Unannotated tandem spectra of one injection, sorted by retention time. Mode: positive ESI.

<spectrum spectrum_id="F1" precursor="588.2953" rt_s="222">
<mass>489.2483 474.2044 378.2003 374.1783 360.1978 326.1709 311.1379 284.1544 283.1447 280.1328 279.1339 266.1586 264.1442 263.1389 244.1333 229.1618 215.1343 197.1272 185.1665 181.0922 169.1307 166.0859 137.0775 136.0729 120.0853 116.0682 110.0684 86.0931</mass>
<intensity>2.8 6.7 2.6 4.5 2.6 12.0 25.2 5.6 15.3 3.1 26.5 4.5 18.1 100.0 3.4 4.1 2.9 8.2 3.0 2.8 6.0 4.4 2.8 20.0 2.7 5.8 8.3 2.6</intensity>
</spectrum>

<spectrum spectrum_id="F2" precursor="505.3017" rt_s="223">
<mass>469.8053 389.2111 249.1577 240.1414 230.1538 230.0785 229.1528 226.1187 217.1328 206.0947 205.1141 201.1293 183.1507 173.1327 171.1083 171.0765 159.1216 155.0805 141.1014 140.0730 137.0790 136.0751 134.0609 129.1024 120.0782 102.0556 86.0978 84.0415</mass>
<intensity>3.8 8.9 17.4 4.8 9.5 4.2 100.0 4.3 7.4 4.1 3.9 5.4 6.0 5.9 3.7 4.2 3.8 6.6 4.4 5.2 6.0 31.9 5.2 10.3 6.8 6.5 5.3 5.4</intensity>
</spectrum>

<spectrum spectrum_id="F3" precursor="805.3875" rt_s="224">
<mass>805.3801 672.3591 637.3146 560.1646 528.2874 527.2831 513.2836 504.2634 472.2268 376.1658 333.1584 323.1666 316.1909 310.1077 298.1893 264.1407 263.1482 258.1439 253.1360 244.1246 240.1690 229.1543 204.0907 190.0151 186.1201 181.0874 172.1132 96.0444</mass>
<intensity>8.6 5.9 6.9 6.0 19.4 100.0 6.0 7.0 6.2 6.0 7.1 6.1 6.0 6.2 6.6 7.4 9.5 9.1 5.9 14.2 6.2 10.6 9.7 6.5 9.4 7.7 7.1 5.8</intensity>
</spectrum>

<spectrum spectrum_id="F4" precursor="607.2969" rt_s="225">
<mass>603.1996 555.3173 486.2632 475.1541 468.2375 439.2486 404.1401 403.1221 391.2228 325.1865 292.1687 284.0944 263.1432 259.0879 256.1642 248.1237 244.1272 243.1326 229.1610 226.1183 213.1540 211.1435 185.1611 183.1534 156.0716 148.0614 129.1021 86.0976</mass>
<intensity>55.8 41.2 35.8 32.8 80.9 41.5 37.9 36.1 54.9 40.6 58.5 33.7 44.2 54.1 33.1 40.6 66.8 91.4 39.7 42.4 36.4 40.3 69.9 39.1 43.9 54.6 100.0 45.1</intensity>
</spectrum>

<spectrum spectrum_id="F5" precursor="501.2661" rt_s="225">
<mass>421.1733 367.2295 341.2140 340.2487 310.2092 292.1263 284.1185 272.1585 259.0860 240.1678 230.1072 229.1560 216.1436 215.1359 201.1217 198.1310 197.1253 195.1059 181.0988 173.1245 169.1315 155.0782 136.0736 129.1015 127.0840 116.0669 110.0707 86.0936</mass>
<intensity>14.6 8.7 7.6 8.2 11.8 24.9 19.3 47.1 10.2 12.0 8.1 9.7 13.3 100.0 9.7 8.1 23.3 8.1 12.7 9.0 28.0 22.7 19.1 11.8 16.9 12.7 9.8 8.3</intensity>
</spectrum>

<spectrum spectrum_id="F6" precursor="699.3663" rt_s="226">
<mass>699.3564 657.3044 633.8220 528.2693 515.2885 514.2816 442.7200 417.2205 416.2186 415.2137 399.2285 397.2062 383.1924 369.2083 318.1647 302.1324 285.1247 284.1214 261.1389 256.1254 245.1110 244.1273 243.1313 228.1337 155.0780 132.0995 86.0955</mass>
<intensity>1.9 2.1 1.4 1.6 1.2 3.2 1.1 3.4 20.2 100.0 1.1 5.9 1.2 1.2 1.4 1.0 3.2 25.2 1.7 4.0 1.3 1.5 4.9 1.5 2.5 1.3 1.2</intensity>
</spectrum>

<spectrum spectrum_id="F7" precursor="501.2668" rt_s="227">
<mass>489.2447 421.2395 421.1678 393.2480 367.2302 326.1663 310.2082 293.1330 292.1274 280.1593 275.0969 272.1571 258.1032 254.1476 240.1646 230.1140 228.1381 226.1503 216.1412 215.1362 197.1271 181.0935 169.1323 156.0812 155.0801 136.0744 132.1008 127.0842</mass>
<intensity>5.3 5.5 14.6 4.6 5.3 8.2 8.8 6.0 28.7 6.6 6.6 43.8 11.0 5.8 4.7 4.8 5.6 4.8 10.4 100.0 25.2 20.6 19.1 5.1 31.0 26.8 5.3 13.8</intensity>
</spectrum>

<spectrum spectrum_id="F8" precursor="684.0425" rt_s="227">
<mass>627.2978 576.3236 527.2695 365.2189 356.1849 335.0377 328.1984 327.2025 318.1608 286.1462 274.1481 263.1418 258.1258 244.1334 242.1493 230.1171 229.1483 219.1256 218.1177 217.1166 213.1557 211.1434 199.1174 185.1642 172.1235 157.1334 130.0318 120.0823</mass>
<intensity>2.7 2.5 2.5 2.7 2.6 2.8 3.3 7.0 6.6 2.5 2.9 5.3 2.9 4.8 2.8 3.1 5.1 2.5 11.4 100.0 11.8 5.7 2.9 22.6 3.4 2.7 2.5 3.2</intensity>
</spectrum>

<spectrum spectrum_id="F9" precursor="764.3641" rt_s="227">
<mass>764.3629 562.2776 561.2892 560.2657 498.2539 496.2935 468.2823 447.1947 416.2388 415.2329 358.1742 351.1393 350.1359 332.1319 330.1982 318.1791 263.1374 245.1163 244.1285 243.1725 243.1321 215.1332 211.1432 185.1244 183.1495 181.0996 157.1346 136.0636</mass>
<intensity>13.2 13.5 8.6 10.5 8.6 10.1 17.0 15.1 26.9 100.0 16.5 8.3 23.7 12.2 8.1 20.6 11.2 11.1 19.7 13.1 9.0 7.9 43.7 9.2 28.6 16.2 11.0 8.2</intensity>
</spectrum>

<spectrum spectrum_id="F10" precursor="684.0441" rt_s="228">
<mass>528.3019 454.2595 442.2452 358.1969 328.1977 327.1984 318.1620 312.1895 300.1510 294.1808 279.1363 263.1410 245.1084 244.1310 243.1682 228.1307 218.1180 217.1161 213.1558 211.1415 205.1203 203.0993 200.1110 199.1052 185.1616 171.1128 148.0604 132.0996</mass>
<intensity>3.9 2.0 1.4 1.9 2.7 8.5 5.9 4.0 3.1 1.4 1.4 2.2 2.5 1.3 1.3 2.0 12.9 100.0 15.4 3.7 2.1 1.3 1.6 5.3 17.8 2.5 1.4 1.3</intensity>
</spectrum>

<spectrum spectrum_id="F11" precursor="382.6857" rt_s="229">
<mass>356.1275 350.1336 332.1230 294.1800 259.0775 245.0954 242.1198 231.0776 205.0948 195.0733 189.0754 188.0690 187.0843 185.0926 183.1483 181.0985 178.0961 159.0912 159.0676 157.0960 148.0412 146.0587 144.0818 139.0872 132.0776 130.0683 108.0449 86.0942</mass>
<intensity>4.7 3.8 8.3 7.8 4.7 6.9 5.2 4.3 9.4 4.0 10.8 100.0 5.0 12.6 8.8 5.4 5.5 19.2 5.4 5.0 4.2 29.0 4.2 4.4 7.2 7.1 4.9 6.3</intensity>
</spectrum>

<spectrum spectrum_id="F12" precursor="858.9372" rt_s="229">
<mass>858.9384 855.4705 855.4112 747.3035 746.3099 729.4338 714.3762 713.4191 650.3826 649.2421 648.2515 647.2505 550.2089 500.1988 475.2180 435.1700 392.2491 391.2283 374.2002 348.1367 341.1849 292.1634 277.1031 259.0871 244.1331 136.0737 129.0975 121.0804</mass>
<intensity>61.3 3.7 3.2 6.4 10.5 3.5 3.8 3.3 4.8 9.9 31.0 100.0 5.1 9.4 13.2 7.8 4.1 23.5 3.2 9.2 3.0 5.2 6.2 7.4 3.9 2.9 5.5 4.0</intensity>
</spectrum>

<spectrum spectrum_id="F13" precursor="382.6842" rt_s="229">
<mass>350.1379 332.1319 330.1206 294.1820 270.0901 266.1121 259.0753 223.1536 206.0987 205.1003 203.1015 197.0973 189.0735 188.0699 187.0861 185.0954 183.1508 181.1005 175.1044 159.0899 147.0717 146.0587 144.0785 142.0627 132.0808 130.0815 130.0626 86.0948</mass>
<intensity>4.5 11.0 4.2 3.8 3.5 4.0 3.4 4.6 4.6 3.4 3.9 4.2 8.1 100.0 3.4 5.7 8.4 8.7 4.3 17.8 3.9 17.8 3.5 3.4 10.7 3.9 9.9 5.5</intensity>
</spectrum>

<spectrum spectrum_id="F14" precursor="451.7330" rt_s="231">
<mass>447.1857 435.2220 351.1315 350.1356 332.1267 309.1503 287.1068 267.1324 260.1396 245.1175 243.1343 235.1059 231.1599 230.1601 229.1546 217.0989 213.1039 212.1001 207.1104 203.0648 201.1227 195.0740 184.1067 183.1437 162.0897 137.0788 136.0765 120.0804</mass>
<intensity>12.9 21.3 7.7 56.5 16.0 15.5 11.0 6.0 6.1 13.4 8.3 13.0 5.8 12.0 100.0 13.4 11.1 38.8 10.8 6.1 11.1 14.1 8.5 6.3 7.2 6.6 6.3 70.2</intensity>
</spectrum>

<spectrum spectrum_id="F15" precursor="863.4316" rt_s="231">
<mass>863.4225 859.9348 859.4278 747.3287 715.3936 714.3798 649.2556 648.2443 647.2438 500.1882 477.2190 476.2257 475.2217 454.2187 391.2351 389.2172 326.1697 325.1486 277.0971 260.0988 249.1263 244.1306 233.1639 228.1010 227.0991 148.0577 129.1024 102.0522</mass>
<intensity>12.1 23.3 15.5 13.2 19.2 14.4 19.4 32.3 44.4 10.0 14.6 19.9 100.0 10.1 13.2 17.4 12.4 11.9 15.5 10.4 11.5 10.5 10.9 17.3 39.4 13.7 10.9 10.8</intensity>
</spectrum>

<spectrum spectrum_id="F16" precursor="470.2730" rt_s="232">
<mass>467.2780 439.2771 427.2765 411.2506 410.2530 393.2162 382.2524 378.1368 342.1992 263.1378 231.1596 230.1543 230.1096 229.1521 226.1578 217.1301 201.1202 197.1290 187.1051 183.1462 183.1094 156.0867 155.0806 132.1020 127.0866 120.0777 110.0699 103.0598</mass>
<intensity>7.1 2.1 2.1 3.1 11.8 3.9 2.3 2.4 2.2 2.4 4.2 15.3 2.0 100.0 3.8 2.1 4.7 2.3 4.1 1.9 2.3 3.4 6.8 3.9 6.4 4.6 3.5 2.1</intensity>
</spectrum>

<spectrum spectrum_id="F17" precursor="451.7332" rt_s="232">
<mass>448.1939 435.2135 383.1691 351.1356 350.1353 343.1967 332.1215 310.1464 309.1487 259.1144 235.1019 230.1552 229.1523 217.1322 217.0954 212.1019 207.1129 201.1246 184.1047 183.1458 168.0842 167.0786 163.0974 145.0613 121.0823 120.0788 102.0510 86.0970</mass>
<intensity>8.6 12.1 9.8 11.1 27.9 13.6 29.0 9.2 15.9 7.1 8.8 20.7 100.0 7.8 12.5 29.0 18.7 17.6 11.1 13.6 11.5 21.8 6.5 6.9 18.1 92.2 7.9 8.8</intensity>
</spectrum>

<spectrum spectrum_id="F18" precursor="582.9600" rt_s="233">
<mass>580.2878 465.2397 437.2557 430.8474 395.2121 394.2070 374.1685 326.1646 296.1511 295.1400 278.1386 267.1419 264.1401 263.1359 261.1554 245.1341 244.1272 229.1480 227.0956 226.1494 187.1065 186.0883 181.0978 166.0843 159.1100 129.1020 120.0809 116.0692</mass>
<intensity>8.2 14.8 8.0 8.0 36.7 40.2 7.4 19.8 8.6 40.8 8.4 14.8 28.3 100.0 8.0 8.4 23.4 12.0 10.0 8.2 30.6 11.3 9.1 12.1 8.8 14.8 10.2 7.7</intensity>
</spectrum>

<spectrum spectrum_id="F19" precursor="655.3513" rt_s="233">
<mass>655.3511 469.2348 468.2324 426.1979 391.2333 357.2139 330.1662 329.2216 328.2222 328.1402 327.1321 302.1490 299.1450 263.1371 245.1385 244.1244 233.0982 232.1025 231.0998 230.1566 230.1114 229.1536 201.1227 188.1005 173.1223 171.1143 147.0745 136.0738</mass>
<intensity>3.3 3.2 3.0 5.4 4.5 3.2 3.6 4.9 8.9 8.1 25.9 11.4 4.4 16.0 4.5 4.3 3.3 8.2 17.7 19.9 7.7 100.0 3.1 5.3 3.9 3.3 3.3 8.5</intensity>
</spectrum>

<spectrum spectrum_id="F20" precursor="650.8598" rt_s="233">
<mass>650.8513 581.3273 469.2437 469.2222 468.2489 429.7365 426.2024 391.2310 342.1928 339.1978 330.1691 329.1825 328.2181 327.1295 299.1364 292.1599 263.1335 256.1637 244.1216 233.0922 232.0999 231.0956 230.1120 229.1528 226.1177 213.0859 129.1001 86.0914</mass>
<intensity>1.6 2.0 1.6 1.2 1.5 1.6 1.8 5.6 1.3 1.2 3.8 2.1 2.1 4.9 1.2 4.2 1.9 2.1 1.8 1.5 11.0 100.0 49.1 20.9 2.3 6.0 1.8 1.4</intensity>
</spectrum>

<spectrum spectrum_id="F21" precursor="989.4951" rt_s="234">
<mass>989.4910 987.3251 761.3478 647.2855 551.2604 550.2574 532.2274 522.2480 514.2421 442.2479 441.2439 440.2463 437.1650 423.2333 422.2437 373.1614 343.1949 341.1821 326.1723 309.1410 303.1690 230.1584 230.1190 229.1523 213.1069 212.1011 171.0945 148.0766</mass>
<intensity>22.7 1.7 5.3 3.2 2.6 8.1 2.9 3.7 2.9 6.4 16.1 100.0 7.1 3.2 1.9 2.0 2.3 2.9 2.2 1.8 3.2 4.4 2.6 18.0 2.7 18.2 2.0 1.9</intensity>
</spectrum>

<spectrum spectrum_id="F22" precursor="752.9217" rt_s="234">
<mass>751.3566 673.3324 654.3819 653.3469 638.3524 635.3450 588.2991 550.2815 540.2589 489.2278 453.2299 440.2511 426.2248 392.1812 374.1569 360.1766 341.1774 286.1794 285.1525 263.1326 245.1166 244.1251 217.1118 216.1402 215.1360 203.1002 130.0458 120.0810</mass>
<intensity>65.7 9.2 14.6 75.3 14.7 8.5 9.1 10.8 11.6 39.1 13.3 8.5 8.9 9.3 15.4 13.2 13.2 8.2 8.6 36.1 8.5 15.3 8.2 12.5 100.0 11.1 9.5 12.3</intensity>
</spectrum>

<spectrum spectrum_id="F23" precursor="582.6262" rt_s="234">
<mass>572.1974 521.2391 394.2038 374.1479 326.1699 295.1403 264.1407 263.1373 244.1265 230.1611 229.1510 215.1328 213.1576 213.1265 210.0958 209.0862 197.1242 188.1111 188.0702 185.1652 181.0993 171.0979 166.0860 159.1079 136.0895 121.0821 120.0801 116.0686</mass>
<intensity>4.7 6.4 8.9 5.2 11.2 7.9 10.2 100.0 12.0 5.4 12.2 9.3 6.0 7.8 4.9 7.5 9.2 6.2 6.4 5.0 6.1 4.7 7.8 7.6 4.7 6.6 11.6 5.8</intensity>
</spectrum>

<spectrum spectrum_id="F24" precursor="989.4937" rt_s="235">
<mass>989.4932 972.4688 762.3838 762.3445 761.3417 744.3087 647.2991 602.2594 554.3255 553.3328 551.2518 550.2540 532.2390 523.2484 522.2526 491.2609 442.2477 441.2520 440.2483 437.1582 423.2299 422.2373 344.1890 343.2037 316.1534 230.1531 229.1516 212.0998</mass>
<intensity>30.0 1.5 1.8 1.4 6.5 1.3 2.1 1.3 1.8 2.0 2.1 9.4 2.4 1.7 4.6 1.4 3.9 27.2 100.0 5.8 3.3 1.3 1.3 1.4 1.2 1.8 20.7 13.0</intensity>
</spectrum>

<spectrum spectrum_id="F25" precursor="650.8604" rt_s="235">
<mass>650.8686 582.3306 581.3254 468.2377 439.2815 403.1983 391.2257 341.1882 330.1626 328.2166 327.1303 310.1329 299.1416 292.1652 263.1393 244.1301 232.0984 231.0956 230.1128 229.1521 217.1143 215.1418 213.0822 203.1020 187.1037 185.1593 136.0740 102.0549</mass>
<intensity>3.0 2.2 2.7 2.0 1.9 1.7 1.8 1.9 3.2 4.4 11.5 1.8 2.0 3.0 2.8 2.8 11.2 100.0 27.5 42.8 2.6 2.0 2.6 2.2 2.4 1.8 2.3 2.0</intensity>
</spectrum>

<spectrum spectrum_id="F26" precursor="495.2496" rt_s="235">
<mass>440.2496 438.1670 437.1642 419.1530 350.1497 332.1193 326.1709 323.1370 317.1497 316.1473 309.1432 298.1365 264.1392 235.1068 230.1544 229.1526 212.0975 208.1124 207.1112 195.0792 184.1055 167.0763 144.0752 136.0702 120.0773 116.0629 115.0832 86.0964</mass>
<intensity>6.6 3.9 13.3 7.4 3.1 4.1 3.0 3.4 3.1 10.1 5.9 2.8 2.8 23.0 7.8 65.3 19.3 9.7 100.0 4.9 6.2 5.4 2.7 3.0 13.0 2.7 2.8 3.0</intensity>
</spectrum>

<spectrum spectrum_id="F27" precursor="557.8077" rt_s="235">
<mass>535.2643 534.2521 421.1700 416.2087 415.2135 405.2145 385.2426 311.2170 310.2130 292.1283 284.1204 277.1519 273.1644 272.1575 258.1041 250.1604 249.1556 240.0978 229.1500 216.1428 215.1369 197.1266 169.1325 155.0779 136.0734 132.0990 127.0862 86.0934</mass>
<intensity>5.2 12.8 5.0 5.4 9.3 7.2 12.0 5.8 6.5 5.1 8.1 6.3 9.7 43.8 11.6 5.5 18.7 6.3 6.0 17.7 100.0 11.3 14.1 30.3 17.3 10.0 10.0 7.8</intensity>
</spectrum>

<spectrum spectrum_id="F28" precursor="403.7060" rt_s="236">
<mass>392.1849 344.1982 318.1812 316.1636 302.1562 300.1696 297.2148 296.1536 268.1666 247.1401 247.1071 245.1129 227.1096 224.0778 220.1460 219.1495 218.1321 217.1329 174.1254 169.0961 148.0576 141.1022 136.0728 129.1080 124.0749 121.0834 120.0800 85.0433</mass>
<intensity>7.7 7.0 28.4 8.6 5.6 12.0 6.3 7.9 9.6 41.9 12.0 100.0 7.1 6.2 15.2 60.0 5.9 49.0 5.6 19.3 5.6 10.5 11.6 6.6 6.4 7.2 61.7 6.2</intensity>
</spectrum>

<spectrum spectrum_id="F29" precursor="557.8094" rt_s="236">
<mass>534.2453 421.1635 415.2178 405.2085 385.2409 368.2366 367.2390 310.2145 292.1292 284.1177 277.1487 273.1624 272.1576 258.1032 254.1479 249.1567 244.1270 243.1311 235.1248 230.1103 216.1438 215.1368 197.1256 169.1333 155.0800 136.0728 127.0858 86.0961</mass>
<intensity>9.2 3.1 7.0 11.4 10.3 3.2 5.7 6.0 5.9 5.0 9.1 6.8 43.0 12.7 5.5 16.0 4.2 4.1 3.1 5.3 11.3 100.0 12.7 11.7 23.5 10.8 9.7 4.4</intensity>
</spectrum>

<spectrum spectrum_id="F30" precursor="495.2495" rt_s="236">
<mass>441.2572 440.2474 437.1601 423.2147 420.1567 419.1522 397.1423 343.1921 316.1474 309.1380 292.1263 244.1272 235.1053 230.1553 229.1547 213.0825 212.1006 208.1155 207.1103 205.0825 201.1218 184.1096 183.1489 167.0790 133.1034 132.1001 120.0761 116.0679</mass>
<intensity>4.1 15.8 13.3 5.0 4.5 7.1 6.4 4.8 8.1 6.1 5.0 5.3 28.3 9.9 82.2 5.0 22.0 7.8 100.0 4.4 4.4 6.8 10.1 6.7 4.2 4.6 8.1 5.4</intensity>
</spectrum>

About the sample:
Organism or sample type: Mus musculus
Instrument: maXis
Preparation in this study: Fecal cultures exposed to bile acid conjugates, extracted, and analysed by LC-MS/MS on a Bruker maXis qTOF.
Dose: 50 uM
Material: fecal culture
Treatment: Ile-conjugated bile acid
Method: LC-MS maXis
Data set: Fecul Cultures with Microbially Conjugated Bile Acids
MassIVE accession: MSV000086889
